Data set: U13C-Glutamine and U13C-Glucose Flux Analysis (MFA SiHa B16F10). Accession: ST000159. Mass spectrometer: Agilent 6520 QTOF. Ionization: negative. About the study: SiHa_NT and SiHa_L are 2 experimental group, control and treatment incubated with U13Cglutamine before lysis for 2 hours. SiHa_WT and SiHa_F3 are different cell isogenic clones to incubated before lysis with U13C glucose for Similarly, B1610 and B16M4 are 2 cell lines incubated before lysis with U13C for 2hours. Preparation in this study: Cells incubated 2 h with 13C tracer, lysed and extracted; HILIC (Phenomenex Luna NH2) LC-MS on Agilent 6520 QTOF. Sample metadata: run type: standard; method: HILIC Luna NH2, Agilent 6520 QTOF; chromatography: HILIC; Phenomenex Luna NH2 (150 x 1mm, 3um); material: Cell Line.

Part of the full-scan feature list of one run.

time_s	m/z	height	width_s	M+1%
1915	194.934	1.9e3	6	-
1916	443.126	9.2e2	7	-
1918	465.154	1.4e3	9	-
1918	364.886	7.7e2	10	-
1920	249.028	1.5e3	10	-
1920	199.170	8.2e2	31	-
1921	186.973	1.5e3	49	-
1921	212.075	8.1e2	11	-
1923	143.107	1.3e3	63	-
1923	326.034	1.0e3	15	-
1923	354.857	8.6e2	36	-
1923	257.923	7.8e2	51	-
1924	194.934	1.6e3	10	-
1925	407.156	1.0e3	62	-
1926	253.018	1.2e3	27	-
1926	192.071	9.6e2	6	-
1927	209.067	1.1e3	93	-
1927	137.935	8.5e2	42	-
1928	334.143	1.1e3	115	-
1928	326.027	1.0e3	12	-
1929	457.830	8.6e2	9	-
1929	940.003	8.2e2	33	-
1929	442.133	8.1e2	48	-
1930	409.241	1.2e3	28	-
1930	212.077	1.0e3	76	-
1931	241.218	8.3e2	5	-
1932	261.058	7.7e2	53	-
1933	277.118	7.8e2	15	-
1934	274.880	9.5e2	68	-
1934	443.132	8.6e2	13	-
1935	285.045	1.4e3	9	-
1935	192.068	8.3e2	8	-
1936	364.889	9.2e2	69	-
1937	409.238	1.4e3	9	-
1937	286.098	8.4e2	25	-
1939	234.922	1.4e3	100	-
1940	171.138	1.1e3	90	-
1940	293.890	9.2e2	28	-
1944	241.216	8.9e2	26	-
1944	277.121	8.4e2	9	-
1946	253.019	1.2e3	19	-
1946	1030.012	7.8e2	123	-
1946	312.904	7.8e2	18	-
1946	442.137	7.6e2	12	-
1948	194.937	1.7e3	15	-
1948	267.146	1.0e3	29	-
1948	291.100	9.4e2	79	-
1948	214.913	8.9e2	48	-
1950	287.910	9.0e2	31	-
1951	535.806	1.1e3	15	-
1952	465.145	1.5e3	14	-
1952	290.061	9.1e2	17	-
1952	691.975	8.2e2	22	-
1954	409.241	1.0e3	21	-
1954	171.136	1.0e3	8	-
1954	407.158	8.0e2	27	-
1954	345.089	7.6e2	6	-
1956	150.933	1.0e3	50	-
1956	195.037	7.7e2	15	-
1956	327.025	7.6e2	10	-
1957	289.062	1.9e3	24	-
1957	967.999	8.9e2	89	-
1958	476.839	1.6e3	78	-
1958	367.240	1.3e3	9	-
1958	212.074	1.1e3	11	-
1959	397.865	1.9e3	77	-
1960	177.039	1.5e3	17	-
1960	287.912	9.8e2	16	-
1960	261.122	8.3e2	6	-
1961	141.015	9.5e2	28	-
1961	263.101	7.6e2	10	-
1962	465.157	1.6e3	21	-
1963	442.132	8.3e2	18	-
1965	289.059	2.1e3	67	-
1965	326.032	2.0e3	6	-
1965	253.019	1.6e3	49	-
1965	398.863	1.5e3	76	-
1965	329.091	1.2e3	7	-
1965	192.070	1.0e3	33	-
1968	332.269	1.6e3	35	-
1968	443.131	1.1e3	25	-
1970	325.028	1.4e3	43	-
1971	192.069	7.8e2	17	-
1972	442.140	8.1e2	14	-
1975	209.930	9.5e2	9	-
1976	691.974	7.8e2	42	-
1977	389.308	1.4e3	141	-
1977	267.146	8.0e2	19	-
1979	414.874	1.3e3	59	-
1979	291.102	9.2e2	6	-
1979	958.971	8.7e2	109	-
1980	122.967	8.2e2	16	-
1980	353.140	7.6e2	35	-
1981	290.062	8.4e2	16	-
1981	294.886	8.2e2	15	-
1982	370.866	1.0e3	27	-
1982	202.051	9.2e2	9	-
1982	199.170	8.6e2	46	-
1983	141.014	1.2e3	23	-
1984	194.936	1.8e3	40	-
